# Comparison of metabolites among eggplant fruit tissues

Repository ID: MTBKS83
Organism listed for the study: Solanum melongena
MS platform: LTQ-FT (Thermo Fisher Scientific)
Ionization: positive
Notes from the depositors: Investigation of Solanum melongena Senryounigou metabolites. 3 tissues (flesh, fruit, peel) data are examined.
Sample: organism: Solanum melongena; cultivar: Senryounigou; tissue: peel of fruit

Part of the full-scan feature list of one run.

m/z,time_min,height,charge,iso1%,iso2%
696.393,30.09,9.4e2,-,-,-
625.289,30.09,9.0e2,-,-,-
696.378,30.09,8.7e2,-,-,-
665.317,30.13,2.7e3,-,-,-
679.301,30.13,2.1e3,1,48,-
575.370,30.13,1.4e3,-,-,-
1123.703,30.18,2.9e3,-,-,-
378.016,30.18,1.7e3,-,-,-
696.326,30.18,1.2e3,-,-,-
680.353,30.18,1.0e3,-,-,-
1120.696,30.18,8.8e2,-,-,-
798.491,30.22,4.3e3,-,-,-
1109.859,30.22,1.6e3,-,-,-
1139.699,30.22,1.2e3,-,-,-
679.271,30.22,9.6e2,-,-,-
189.015,30.22,8.9e2,-,-,-
376.010,30.22,6.8e2,-,-,-
469.354,30.26,3.9e3,-,-,-
1109.609,30.26,1.2e3,2,141,-
524.363,30.26,1.2e3,-,-,-
559.352,30.26,9.4e2,-,-,-
1103.754,30.26,8.7e2,-,-,-
377.032,30.26,6.5e2,-,-,-
1124.592,30.26,6.4e2,-,-,-
1101.614,30.32,1.9e3,-,-,-
1147.760,30.32,1.3e3,-,-,-
1101.823,30.32,1.2e3,-,-,-
1125.708,30.32,9.6e2,-,-,-
608.274,30.32,7.9e2,-,-,-
524.363,30.36,1.2e3,-,-,-
1119.859,30.36,8.1e2,-,-,-
378.041,30.41,3.8e3,-,-,-
810.392,30.41,1.6e3,-,-,-
609.214,30.41,6.4e2,-,-,-
380.012,30.41,5.7e2,-,-,-
1124.708,30.45,1.9e3,-,-,-
1118.637,30.45,1.5e3,-,-,-
610.269,30.50,9.5e2,-,-,-
117.589,30.50,7.7e2,-,-,-
559.342,30.54,9.1e2,-,-,-
376.058,30.54,6.4e2,-,-,-
1104.708,30.59,1.6e3,-,-,-
540.926,30.59,7.9e2,-,-,-
796.475,30.59,7.3e2,-,-,-
610.247,30.59,5.9e2,-,-,-
376.019,30.63,2.1e3,-,-,-
376.032,30.63,1.8e3,-,-,-
378.046,30.63,1.5e3,-,-,-
391.286,30.63,1.5e3,-,-,-
1140.704,30.63,1.1e3,-,-,-
188.018,30.63,9.8e2,-,-,-
1133.745,30.67,2.8e3,1,41,-
609.268,30.67,1.9e3,-,-,-
266.233,30.67,1.5e3,-,-,-
1102.579,30.71,9.4e2,-,-,-
379.031,30.71,6.9e2,-,-,-
378.016,30.75,2.1e3,-,-,-
625.292,30.75,6.3e2,-,-,-
1119.695,30.80,2.6e3,-,-,-
376.019,30.80,1.7e3,-,-,-
811.396,30.80,1.1e3,-,-,-
685.479,30.80,8.5e2,-,-,-
551.337,30.80,5.6e2,-,-,-
381.036,30.84,2.2e3,-,-,-
469.364,30.84,1.1e3,-,-,-
1132.650,30.84,7.3e2,-,-,-
249.206,30.88,1.5e3,-,-,-
376.044,30.93,2.3e3,-,-,-
198.186,30.93,9.1e2,-,-,-
1118.597,30.93,8.0e2,-,-,-
224.186,30.93,7.8e2,-,-,-
1121.733,30.97,1.2e3,-,-,-
188.016,30.97,8.9e2,-,-,-
540.947,31.01,2.8e3,-,-,-
293.211,31.01,1.4e3,-,-,-
1124.557,31.01,7.6e2,-,-,-
1103.627,31.01,7.4e2,-,-,-
1140.572,31.01,6.6e2,-,-,-
1125.682,31.06,1.7e3,-,-,-
1102.831,31.06,8.2e2,-,-,-
1120.783,31.06,7.0e2,-,-,-
236.179,31.06,6.9e2,-,-,-
376.019,31.10,1.8e3,-,-,-
714.588,31.10,1.6e3,-,-,-
377.044,31.10,1.0e3,-,-,-
626.280,31.10,9.9e2,-,-,-
189.015,31.10,8.3e2,-,-,-
377.033,31.10,6.6e2,-,-,-
1103.753,31.15,9.0e2,-,-,-
308.001,31.15,8.9e2,-,-,-
715.486,31.15,7.1e2,-,-,-
1140.747,31.15,6.6e2,-,-,-
378.055,31.15,6.2e2,-,-,-
811.921,31.19,2.8e3,-,-,-
391.284,31.19,2.2e3,-,-,-
249.206,31.19,1.6e3,-,-,-
715.521,31.19,1.1e3,-,-,-
1104.718,31.19,8.8e2,-,-,-
625.290,31.19,8.7e2,-,-,-
680.297,31.19,7.4e2,-,-,-
